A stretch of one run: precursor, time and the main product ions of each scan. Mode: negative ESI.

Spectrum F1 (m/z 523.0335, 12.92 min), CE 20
59.0134: 56
112.9853: 35
141.0158: 100
141.0514: 66
142.0183: 37
192.0565: 35
193.9925: 28
263.0090: 26
277.0268: 97
277.1848: 31
305.0175: 31
311.2959: 26
358.9611: 45
485.8853: 48

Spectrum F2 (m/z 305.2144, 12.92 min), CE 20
59.0140: 100
60.0164: 2
79.9571: 5
80.9667: 4
83.0515: 2
100.9992: 3
108.9413: 3
141.0163: 35
142.0201: 3
245.9670: 2
305.2153: 37

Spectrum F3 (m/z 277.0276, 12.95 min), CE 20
59.0136: 91
79.9570: 100
81.0292: 5
91.9835: 9
113.0221: 14
113.0324: 6
141.0136: 21
170.9329: 7
195.0587: 22
219.1154: 3
220.8816: 10

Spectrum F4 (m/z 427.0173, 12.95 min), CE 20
59.0157: 10
79.0798: 11
114.0261: 15
114.9782: 6
119.8959: 6
141.0166: 100
183.0045: 10
219.0213: 8
225.9416: 6
263.0445: 8
275.3312: 6
322.1799: 7
398.3112: 6
404.3747: 5

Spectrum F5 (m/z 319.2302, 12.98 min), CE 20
59.0138: 7
79.9581: 18
96.9559: 7
101.0013: 14
101.8962: 8
112.9751: 10
127.9802: 13
141.0153: 29
154.0096: 9
249.1872: 9
267.7830: 9
276.9645: 8
317.6983: 10
319.2289: 100

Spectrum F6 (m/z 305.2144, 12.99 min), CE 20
59.0138: 100
59.0504: 3
79.9573: 18
80.9636: 3
108.8831: 3
121.0285: 3
140.9615: 2
141.0160: 49
182.8509: 3
222.9656: 3
277.0917: 3
305.2138: 59

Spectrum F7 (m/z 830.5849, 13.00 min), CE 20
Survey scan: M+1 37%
112.9855: 100
113.9891: 20
133.8325: 8
183.0375: 12
212.9677: 9
249.0294: 17
268.0961: 11
552.9979: 8
593.0389: 7
624.9601: 8
632.9020: 8
667.1866: 7
786.0111: 8
830.5831: 8

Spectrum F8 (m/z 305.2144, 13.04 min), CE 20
59.0139: 100
60.0162: 2
79.9569: 6
80.9635: 3
108.0196: 3
108.9413: 6
140.9879: 3
141.0167: 60
142.0181: 3
223.1006: 2
305.2133: 45

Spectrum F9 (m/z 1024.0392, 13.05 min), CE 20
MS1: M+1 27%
61.9887: 43
102.9749: 100
103.0384: 28
116.9201: 20
379.9348: 23
469.9446: 56
491.9382: 27
581.9546: 26
603.9584: 30
693.9654: 34
789.9827: 22
849.0615: 17
964.7592: 20
967.6279: 16

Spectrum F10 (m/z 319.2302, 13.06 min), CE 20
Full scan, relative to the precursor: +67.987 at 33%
61.9888: 6
79.9598: 6
100.9998: 14
113.0191: 6
126.0709: 3
141.0167: 25
188.0562: 9
232.0542: 8
243.0137: 6
244.8305: 2
271.3146: 15
276.2751: 4
279.9509: 4
319.2298: 100

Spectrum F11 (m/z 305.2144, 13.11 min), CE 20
59.0141: 100
79.9572: 11
83.0087: 2
101.0005: 3
141.0161: 41
182.0103: 3
225.7870: 2
305.2150: 34

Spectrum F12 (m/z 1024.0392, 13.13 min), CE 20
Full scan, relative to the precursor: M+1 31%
59.0131: 34
102.9755: 60
111.0074: 15
119.9465: 16
141.0174: 35
150.0934: 15
341.9338: 18
379.9294: 39
469.9466: 34
581.9587: 16
603.9576: 100
693.9666: 25
752.4724: 14
789.9904: 19

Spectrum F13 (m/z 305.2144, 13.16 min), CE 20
59.0137: 100
60.0159: 3
79.9569: 9
87.1036: 3
101.0597: 2
141.0161: 31
305.2148: 30

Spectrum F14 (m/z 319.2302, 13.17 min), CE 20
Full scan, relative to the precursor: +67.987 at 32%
59.0130: 27
80.9635: 3
83.0114: 14
100.9995: 6
156.0606: 3
176.9891: 4
221.0034: 6
232.8062: 10
251.7776: 6
267.0386: 9
310.1500: 8
319.2300: 100

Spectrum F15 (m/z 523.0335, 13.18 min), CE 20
59.0131: 42
61.9888: 37
112.9833: 29
141.0159: 100
151.8310: 26
183.0058: 21
184.8674: 30
195.0244: 47
223.0176: 37
265.0096: 25
277.0228: 38
359.1883: 22
479.2943: 22
502.1607: 30

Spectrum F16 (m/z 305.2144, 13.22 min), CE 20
59.0138: 100
79.0183: 2
79.9569: 8
101.0031: 2
141.0159: 35
305.2153: 22

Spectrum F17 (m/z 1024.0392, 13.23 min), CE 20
102.9748: 49
148.9672: 20
183.0059: 18
357.9311: 21
379.9341: 21
469.9443: 100
531.1850: 18
581.9598: 26
601.5399: 21
603.9581: 21
693.9734: 24
827.9808: 37
846.2720: 19
941.9658: 23

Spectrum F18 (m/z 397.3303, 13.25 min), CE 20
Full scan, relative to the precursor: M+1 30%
47.9624: 21
83.0498: 100
127.0419: 25
132.1334: 10
215.1667: 12
218.9111: 13
259.1647: 18
272.1567: 10
299.1561: 11
303.7152: 12
337.2597: 30
339.1961: 10
351.3614: 35
397.3272: 14

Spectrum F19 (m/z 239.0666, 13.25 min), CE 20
79.9544: 20
97.0302: 14
98.0598: 14
133.0517: 10
151.0741: 14
159.0310: 22
159.0660: 10
168.1004: 11
177.0387: 23
194.0462: 10
207.0375: 15
209.0711: 19
227.9067: 19
239.0661: 100

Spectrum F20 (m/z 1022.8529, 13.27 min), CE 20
116.9701: 9
119.9459: 15
141.0174: 14
281.7252: 12
309.2752: 12
388.8259: 12
589.8350: 10
596.9634: 15
694.5881: 12
846.5726: 12
924.9707: 12
941.2411: 12
953.0045: 10
1022.8515: 100

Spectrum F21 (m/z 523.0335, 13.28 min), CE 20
59.0138: 44
112.9855: 48
141.0164: 100
178.9947: 21
179.1037: 23
182.8132: 14
183.0050: 53
227.1990: 19
277.0057: 22
277.0264: 26
277.0687: 20
277.1824: 38
319.0191: 21
463.3091: 14

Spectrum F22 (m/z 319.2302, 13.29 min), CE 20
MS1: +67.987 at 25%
59.0130: 9
79.9571: 22
80.9698: 4
88.9135: 4
101.0003: 23
141.0139: 16
142.8201: 11
149.1539: 5
189.0439: 3
214.2156: 2
245.9665: 17
269.2237: 9
273.2584: 18
319.2311: 100

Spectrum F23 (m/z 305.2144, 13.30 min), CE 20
59.0138: 100
79.9569: 7
101.0022: 2
141.0159: 44
141.0522: 3
142.0186: 4
305.2147: 34

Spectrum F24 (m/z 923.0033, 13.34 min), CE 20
118.9694: 17
345.2583: 13
430.9825: 22
432.1014: 17
512.9861: 16
553.0036: 13
594.9958: 14
675.7963: 18
676.9963: 27
682.2151: 13
735.0068: 15
758.9999: 100
840.9940: 14
880.9918: 15

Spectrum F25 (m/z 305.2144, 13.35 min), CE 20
59.0135: 100
60.0173: 2
79.9570: 9
80.9665: 3
141.0163: 43
149.8947: 3
305.2133: 47

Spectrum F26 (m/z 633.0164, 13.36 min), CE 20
112.9822: 19
141.0168: 55
223.0182: 76
231.1181: 25
233.7834: 19
265.0094: 100
305.0003: 60
305.0191: 31
305.9761: 23
328.0077: 19
347.0092: 85
429.0082: 27
534.9596: 22
588.3931: 28

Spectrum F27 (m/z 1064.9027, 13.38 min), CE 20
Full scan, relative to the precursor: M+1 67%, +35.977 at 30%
89.0250: 14
110.9346: 10
121.9403: 10
146.9682: 17
161.0443: 9
215.2350: 17
343.3238: 9
383.1252: 11
717.7368: 8
764.4635: 8
800.6626: 17
923.1088: 10
990.7902: 22
1064.9072: 100

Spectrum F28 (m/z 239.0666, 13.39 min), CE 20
75.9713: 7
91.0196: 34
111.8768: 18
179.0459: 16
179.9121: 5
195.1750: 14
203.0342: 4
207.0305: 15
223.0237: 22
225.9958: 3
228.1375: 7
239.0674: 100

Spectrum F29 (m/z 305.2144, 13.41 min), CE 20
59.0137: 100
79.9565: 9
100.9997: 2
141.0168: 37
305.2138: 34

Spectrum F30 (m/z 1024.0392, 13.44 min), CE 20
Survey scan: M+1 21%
90.9997: 16
102.9750: 79
141.0069: 29
143.9919: 23
186.9809: 16
357.9312: 31
379.9281: 20
469.9444: 100
557.2003: 15
603.9594: 91
694.7789: 18
798.8246: 18
827.9792: 17
922.4438: 17

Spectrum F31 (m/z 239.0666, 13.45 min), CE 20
81.9354: 19
135.0493: 14
139.0399: 11
150.0550: 9
154.8864: 3
179.0693: 18
195.1383: 7
207.9414: 10
239.0675: 100

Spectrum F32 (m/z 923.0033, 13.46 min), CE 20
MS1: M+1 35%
68.9942: 14
163.2079: 17
241.2189: 31
413.9130: 17
442.7950: 27
512.9918: 23
589.5172: 28
594.9885: 55
676.9982: 73
677.0316: 29
743.1979: 19
758.9993: 100
840.9808: 31
841.0037: 26

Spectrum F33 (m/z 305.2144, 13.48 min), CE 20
59.0137: 100
60.9752: 2
79.9569: 6
101.0001: 3
141.0164: 54
305.2163: 41

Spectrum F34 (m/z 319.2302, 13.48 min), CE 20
44.9011: 5
59.0131: 12
79.9568: 7
83.0118: 17
99.0050: 12
113.0238: 18
127.0387: 7
141.0178: 7
147.9541: 9
163.7945: 6
167.1335: 8
234.8213: 9
246.2286: 4
319.2321: 100

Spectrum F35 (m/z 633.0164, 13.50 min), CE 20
112.9830: 22
141.0140: 64
180.0144: 21
183.0013: 20
223.0181: 27
265.0043: 21
305.0006: 100
305.0207: 70
305.2134: 30
347.0110: 53
387.0035: 38
387.0270: 17
469.0029: 35
469.0412: 20

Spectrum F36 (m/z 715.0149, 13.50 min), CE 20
46.9883: 39
59.0125: 39
141.0178: 42
223.0228: 41
255.0862: 69
345.0489: 50
347.0107: 100
357.9283: 89
429.0156: 86
469.0045: 64
509.8863: 45
527.2968: 57
565.6114: 61
583.0277: 68

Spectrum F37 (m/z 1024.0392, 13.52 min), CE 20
59.0506: 32
61.9888: 21
102.9749: 100
111.0073: 20
112.9838: 37
141.0162: 34
245.9183: 16
277.1901: 24
469.9465: 25
603.9625: 38
643.9998: 17
693.9716: 18
749.7866: 20
827.9921: 17

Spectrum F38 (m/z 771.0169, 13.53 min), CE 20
61.9888: 67
158.9743: 51
167.9881: 36
307.0357: 42
378.7440: 52
387.2238: 37
443.0077: 91
470.9099: 35
470.9953: 55
525.0075: 100
525.0439: 40
530.0677: 48
553.0001: 35
607.0147: 79

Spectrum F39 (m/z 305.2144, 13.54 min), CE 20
59.0139: 100
79.9567: 8
141.0160: 35
305.2144: 29

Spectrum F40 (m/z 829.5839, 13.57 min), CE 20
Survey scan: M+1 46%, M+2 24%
61.9888: 21
68.9945: 14
112.9853: 100
141.0140: 20
282.2524: 9
283.2578: 7
322.9664: 8
326.1091: 12
404.9486: 11
453.8817: 12
478.2831: 8
539.0074: 9
709.0172: 10
712.2921: 8

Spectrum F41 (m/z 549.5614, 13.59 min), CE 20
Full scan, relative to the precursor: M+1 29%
61.9866: 27
113.0195: 11
150.9975: 13
198.1230: 9
221.0657: 9
237.0085: 12
243.0738: 8
280.7191: 9
287.9849: 8
301.2131: 12
384.9906: 16
385.0796: 9
462.7107: 13
549.5601: 100

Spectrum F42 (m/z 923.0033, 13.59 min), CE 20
58.0531: 27
59.0132: 34
63.9714: 33
222.7478: 22
285.0462: 28
336.3221: 21
512.9884: 69
594.9901: 48
616.5385: 26
644.9551: 40
676.9884: 55
758.9974: 100
840.9947: 28
901.2288: 33

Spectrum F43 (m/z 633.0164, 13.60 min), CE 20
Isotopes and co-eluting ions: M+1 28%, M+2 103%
112.9859: 40
141.0141: 100
211.1456: 21
223.0218: 58
230.0629: 15
265.0039: 22
305.0182: 40
313.2305: 20
320.0812: 18
347.0109: 48
387.0017: 41
424.4156: 17
469.9917: 19
470.1555: 21

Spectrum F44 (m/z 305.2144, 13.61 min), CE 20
59.0138: 100
79.9575: 7
141.0167: 36
305.2140: 25

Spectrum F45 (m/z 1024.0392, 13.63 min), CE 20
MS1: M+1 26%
102.9758: 100
141.0151: 20
169.0166: 13
211.0142: 18
250.1317: 18
357.9296: 21
379.9331: 18
469.9438: 71
475.2150: 13
581.9601: 24
603.9594: 29
693.9733: 18
936.1942: 19
942.9363: 15

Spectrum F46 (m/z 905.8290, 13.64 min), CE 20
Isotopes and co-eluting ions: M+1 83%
43.9654: 10
59.0135: 100
227.1938: 9
241.2156: 24
255.2307: 29
283.2624: 41
347.0103: 10
365.0468: 11
562.2241: 14
584.5142: 15
607.5806: 15
643.2422: 11
845.8890: 13
905.8261: 20

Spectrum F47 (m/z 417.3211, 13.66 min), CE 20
44.9477: 6
59.0134: 100
61.9889: 12
85.9728: 6
89.0281: 8
116.9727: 16
125.1307: 6
141.0178: 7
164.0434: 15
295.1706: 9
346.7772: 7
389.7306: 11
399.2403: 7
401.1112: 6

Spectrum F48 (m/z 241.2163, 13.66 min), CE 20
51.9217: 5
59.0149: 23
98.0371: 33
114.9921: 7
116.1324: 11
135.0412: 33
155.9887: 13
163.8523: 8
198.0988: 18
198.1775: 15
217.8225: 6
241.2161: 100

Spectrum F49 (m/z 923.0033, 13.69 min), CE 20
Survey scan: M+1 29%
137.9726: 11
159.0555: 16
241.2213: 8
255.2320: 42
347.0048: 11
467.4104: 12
468.0110: 9
594.9948: 42
676.9939: 27
759.0015: 100
840.9932: 18
862.8173: 20
915.4810: 10
922.9952: 9

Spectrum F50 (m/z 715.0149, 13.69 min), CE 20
61.9889: 31
141.0178: 25
144.9738: 24
310.9460: 26
347.0105: 100
385.1139: 28
387.0280: 42
427.0203: 18
468.9962: 43
469.0413: 27
551.0082: 27
565.2517: 20
581.9546: 20
655.1063: 33

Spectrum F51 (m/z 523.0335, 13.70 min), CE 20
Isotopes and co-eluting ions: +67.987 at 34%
59.0130: 39
77.0383: 20
101.0000: 42
120.1286: 23
141.0163: 100
223.0182: 65
223.1319: 26
271.2250: 46
277.0284: 61
277.1840: 21
283.2633: 25
439.0567: 22
463.3035: 21
510.0121: 28

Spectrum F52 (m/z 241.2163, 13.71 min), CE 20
59.0136: 100
88.8850: 4
95.0084: 11
100.9332: 28
116.9693: 16
134.9685: 6
159.1010: 6
162.8346: 4
225.1164: 5
230.0136: 4
236.7893: 8
241.2168: 40

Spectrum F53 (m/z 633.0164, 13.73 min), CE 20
141.0146: 86
185.7853: 13
223.0182: 27
265.0085: 43
291.7952: 19
304.9985: 32
305.0218: 58
345.0278: 20
347.0107: 100
347.0426: 14
387.0088: 17
428.9865: 14
468.9434: 13
469.0040: 47

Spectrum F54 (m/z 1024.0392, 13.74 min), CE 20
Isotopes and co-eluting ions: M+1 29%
102.9749: 91
127.0033: 28
245.9131: 35
339.2089: 21
404.3190: 28
469.9426: 65
580.7478: 33
581.9559: 31
603.9572: 63
693.9743: 100
739.5927: 23
749.9101: 20
827.9763: 27
919.9442: 20

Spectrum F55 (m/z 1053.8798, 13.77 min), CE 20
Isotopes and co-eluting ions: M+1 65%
95.9142: 12
143.9920: 16
188.0514: 10
336.0036: 9
429.0150: 10
465.4355: 9
566.3600: 7
683.3550: 9
798.3528: 9
903.3994: 16
917.1320: 8
956.1829: 10
971.3661: 8
1053.8817: 100

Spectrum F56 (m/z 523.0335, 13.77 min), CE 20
112.9858: 14
141.0154: 100
145.9963: 14
152.9980: 19
182.0744: 15
183.0035: 15
195.0246: 17
199.0743: 31
223.0189: 77
241.2159: 18
265.0089: 13
277.0285: 22
359.1877: 14
463.3088: 19

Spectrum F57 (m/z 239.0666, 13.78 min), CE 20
61.8876: 7
109.0627: 36
152.0366: 15
157.1222: 30
196.2007: 27
200.2027: 30
207.0389: 57
221.8412: 11
223.0376: 11
227.8437: 4
239.0655: 100

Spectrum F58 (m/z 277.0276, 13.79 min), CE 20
59.0136: 74
79.9570: 100
80.9637: 23
83.0118: 11
112.9835: 17
121.0325: 4
141.0150: 11
199.1781: 7
234.7973: 3
242.9946: 3
271.0742: 3
277.0281: 13

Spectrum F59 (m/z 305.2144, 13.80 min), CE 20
44.9990: 3
59.0139: 100
79.9574: 6
80.9666: 4
101.0029: 4
141.0155: 48
158.1775: 2
185.9616: 2
253.2561: 3
305.2147: 56

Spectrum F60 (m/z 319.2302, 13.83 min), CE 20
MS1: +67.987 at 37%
59.0136: 19
62.9963: 10
79.0644: 6
79.9570: 34
80.9649: 16
113.0192: 8
117.0105: 5
126.0302: 4
141.0176: 19
175.8338: 3
200.9853: 6
243.8516: 7
285.7190: 6
319.2316: 100

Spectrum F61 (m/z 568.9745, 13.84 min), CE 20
44.9967: 40
59.0158: 52
116.9691: 40
141.0139: 56
158.9602: 70
227.2305: 22
240.9624: 61
263.0058: 22
287.1519: 51
322.9636: 100
323.9669: 45
364.2505: 30
404.8857: 74
471.2506: 39

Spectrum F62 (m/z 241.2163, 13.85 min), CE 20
53.8994: 24
59.0136: 60
67.9138: 13
67.9505: 8
83.0456: 13
101.0663: 6
115.9003: 4
156.7995: 6
165.8211: 8
165.9903: 3
190.8303: 6
206.0640: 8
239.0619: 13
241.2159: 100

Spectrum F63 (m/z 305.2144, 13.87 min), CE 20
59.0139: 100
79.9587: 4
130.8978: 2
141.0161: 35
172.9514: 2
305.2143: 31

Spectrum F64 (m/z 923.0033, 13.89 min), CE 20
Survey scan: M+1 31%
112.9859: 63
225.9993: 23
227.1990: 33
388.8909: 34
412.1427: 27
421.0247: 24
430.9812: 46
443.0067: 29
594.9914: 56
676.9944: 40
758.9972: 100
759.0541: 24
834.9246: 22
840.9958: 35

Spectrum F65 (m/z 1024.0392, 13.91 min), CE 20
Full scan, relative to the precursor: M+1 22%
59.0156: 23
102.9752: 29
141.0158: 35
373.1980: 25
469.9442: 58
554.8400: 30
572.0038: 31
581.9548: 22
603.9594: 100
693.9617: 31
827.9807: 45
835.9697: 27
843.9450: 23
937.0336: 25

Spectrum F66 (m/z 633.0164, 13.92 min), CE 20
61.8924: 11
119.8350: 10
141.0158: 100
223.0178: 17
265.0059: 36
304.9384: 13
305.0010: 48
305.2124: 15
306.0274: 10
347.0096: 45
376.4205: 18
387.0253: 28
469.0023: 18
469.0407: 15

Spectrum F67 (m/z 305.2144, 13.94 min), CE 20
59.0142: 100
60.0157: 3
71.0123: 4
71.8814: 3
79.9567: 15
101.0027: 8
141.0161: 43
142.0215: 3
152.1952: 2
305.2135: 38

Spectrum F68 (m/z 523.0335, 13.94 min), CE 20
59.0145: 61
68.9970: 48
113.0229: 42
141.0178: 100
223.0178: 29
269.2521: 42
305.2122: 51
319.0133: 63
339.3238: 43
359.0067: 43
359.3461: 33
388.2776: 26
401.1430: 27
487.4076: 26

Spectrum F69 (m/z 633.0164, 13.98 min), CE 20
141.0166: 100
158.9658: 17
213.1094: 16
223.0177: 50
265.0081: 28
305.0002: 27
305.0210: 56
342.9760: 16
347.0077: 28
348.0150: 14
387.2157: 14
468.9327: 19
534.0034: 15
633.0154: 13

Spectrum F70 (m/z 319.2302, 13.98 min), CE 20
59.0133: 28
73.0083: 5
79.9561: 21
96.0737: 4
128.1573: 3
141.0155: 14
168.7993: 6
177.0558: 9
236.0732: 3
236.1373: 4
246.9276: 3
250.0660: 11
292.2271: 9
319.2298: 100

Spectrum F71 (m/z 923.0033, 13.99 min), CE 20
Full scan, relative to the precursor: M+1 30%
141.0178: 21
324.3777: 16
324.9618: 19
389.3257: 14
512.9906: 29
594.9901: 38
676.9939: 100
677.0330: 25
758.9937: 86
759.0290: 20
759.9930: 17
840.9514: 20
841.0004: 19
841.0308: 19

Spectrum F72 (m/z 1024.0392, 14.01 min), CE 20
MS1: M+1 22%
56.9991: 22
102.9759: 90
141.0149: 31
282.0129: 21
377.8445: 23
379.9347: 23
469.9438: 23
491.5205: 26
581.9542: 26
603.9585: 100
693.9650: 43
742.1838: 25
827.7107: 39
922.9340: 25

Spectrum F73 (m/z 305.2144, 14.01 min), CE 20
59.0137: 100
60.0157: 3
79.9574: 16
108.9444: 3
141.0163: 45
305.2132: 45

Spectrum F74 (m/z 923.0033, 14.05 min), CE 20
146.9638: 17
227.1992: 25
256.2680: 18
330.2197: 23
348.9875: 18
377.7437: 19
512.9896: 21
562.5667: 19
594.9947: 41
676.9976: 72
758.9985: 100
759.9996: 19
841.0098: 51
903.6698: 18

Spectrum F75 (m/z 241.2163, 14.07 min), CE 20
58.0398: 7
59.0131: 37
97.0646: 60
100.9323: 45
150.1564: 15
165.0944: 29
174.1236: 11
234.7350: 7
241.2137: 100

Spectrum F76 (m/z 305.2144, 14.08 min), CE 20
59.0136: 100
79.9566: 5
83.0090: 2
141.0169: 35
287.2201: 2
305.2140: 20

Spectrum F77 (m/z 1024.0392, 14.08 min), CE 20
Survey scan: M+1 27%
59.0156: 29
61.9887: 30
102.9742: 100
357.9310: 23
379.9264: 45
427.2179: 27
469.9452: 52
507.3429: 41
517.5973: 27
581.9651: 33
603.9623: 49
693.9728: 44
823.8764: 40
827.9808: 44

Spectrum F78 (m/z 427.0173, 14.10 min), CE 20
59.0149: 21
80.9135: 6
101.0365: 4
141.0164: 100
166.8979: 10
180.9761: 9
183.0048: 15
187.0951: 9
197.1167: 8
209.0151: 12
346.0658: 5
380.3956: 6
382.3784: 10
392.2386: 5

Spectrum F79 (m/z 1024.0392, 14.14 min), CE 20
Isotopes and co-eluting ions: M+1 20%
102.9755: 100
116.9728: 25
123.0451: 18
255.2302: 22
357.9306: 21
456.0003: 17
469.9406: 30
581.9541: 19
603.9571: 70
604.9626: 22
675.0781: 21
693.9734: 14
827.9988: 30
923.8287: 20

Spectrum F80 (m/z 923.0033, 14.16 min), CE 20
100.9227: 36
143.9880: 75
294.8243: 53
310.1011: 42
314.9666: 35
371.3889: 40
376.9202: 49
594.9944: 100
676.9902: 77
701.0143: 43
758.9200: 39
759.0049: 95
840.9977: 81
863.8274: 51

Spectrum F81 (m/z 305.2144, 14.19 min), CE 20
59.0139: 100
79.9566: 5
83.0084: 3
91.8871: 2
141.0167: 35
222.9698: 2
249.0893: 3
258.0306: 2
305.2160: 20

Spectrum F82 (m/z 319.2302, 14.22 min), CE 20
59.0134: 21
79.9567: 7
83.0119: 10
101.0011: 21
101.8780: 2
112.9829: 12
145.1284: 5
152.9421: 5
183.0036: 5
193.0593: 2
319.2297: 100

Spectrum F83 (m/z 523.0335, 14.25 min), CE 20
52.0035: 16
59.0135: 33
83.0119: 19
141.0159: 100
168.0271: 22
181.0089: 15
183.0038: 38
223.0194: 42
277.0284: 30
277.1828: 69
318.9327: 27
346.4216: 19
381.1697: 17
463.3092: 20

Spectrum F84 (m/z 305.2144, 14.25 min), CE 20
59.0138: 100
79.9568: 17
141.0159: 41
208.1672: 2
267.0731: 4
305.2142: 53

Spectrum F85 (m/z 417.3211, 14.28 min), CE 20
59.0138: 100
84.0504: 21
116.9729: 80
141.0178: 14
143.0844: 19
170.9467: 22
193.8230: 21
205.0850: 27
212.8559: 16
252.9824: 18
283.2632: 15
294.0075: 27
295.2363: 14
403.3972: 12

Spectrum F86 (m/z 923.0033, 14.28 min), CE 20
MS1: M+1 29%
61.9887: 52
116.9539: 18
141.0137: 37
157.9765: 18
281.8890: 18
309.9863: 20
430.9896: 18
512.9905: 24
596.9562: 19
659.0077: 26
676.9969: 80
758.9992: 100
840.9958: 46
923.0056: 18

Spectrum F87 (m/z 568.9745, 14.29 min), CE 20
116.9727: 46
118.9692: 31
129.0169: 21
141.0179: 15
197.9974: 16
240.9623: 50
255.2358: 17
322.9667: 100
322.9977: 18
339.1963: 15
380.0705: 16
449.2582: 18
487.2852: 18
509.3767: 14

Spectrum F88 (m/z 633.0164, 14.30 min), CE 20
86.9681: 28
92.9259: 21
141.0175: 100
183.0013: 32
223.0197: 17
265.0102: 67
304.9985: 23
305.0229: 16
347.0093: 95
387.0203: 34
428.9868: 21
451.1752: 17
469.0052: 34
469.0339: 15

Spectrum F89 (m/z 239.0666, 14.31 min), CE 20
83.9681: 10
125.0607: 18
151.0273: 25
165.9859: 7
181.0743: 19
195.1392: 30
200.2126: 15
207.0372: 39
207.2205: 5
223.0127: 7
224.0316: 7
239.0675: 100

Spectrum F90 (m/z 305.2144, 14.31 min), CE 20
59.0135: 100
79.9568: 3
141.0170: 33
285.0454: 2
305.2145: 27

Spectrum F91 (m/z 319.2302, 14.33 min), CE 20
59.0152: 22
60.0882: 7
79.9567: 5
83.0119: 6
96.0638: 7
101.0009: 32
141.0177: 7
157.9647: 2
176.8996: 4
244.0060: 6
269.1667: 4
270.8569: 6
292.9130: 4
319.2305: 100

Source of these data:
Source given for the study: Mesocricetus auratus
MS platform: Agilent 6545 QTOF
Sample: chromatography: Reversed phase; Agilent InfinityLab Poroshell 120 EC-C18 (100 x 3mm,2.7um); material: Brain
Study: Advanced Lipidomics Using UHPLC-ESI-QTOF-MS/MS Reveals Novel Lipids in Hibernating Syrian Hamsters
Accession: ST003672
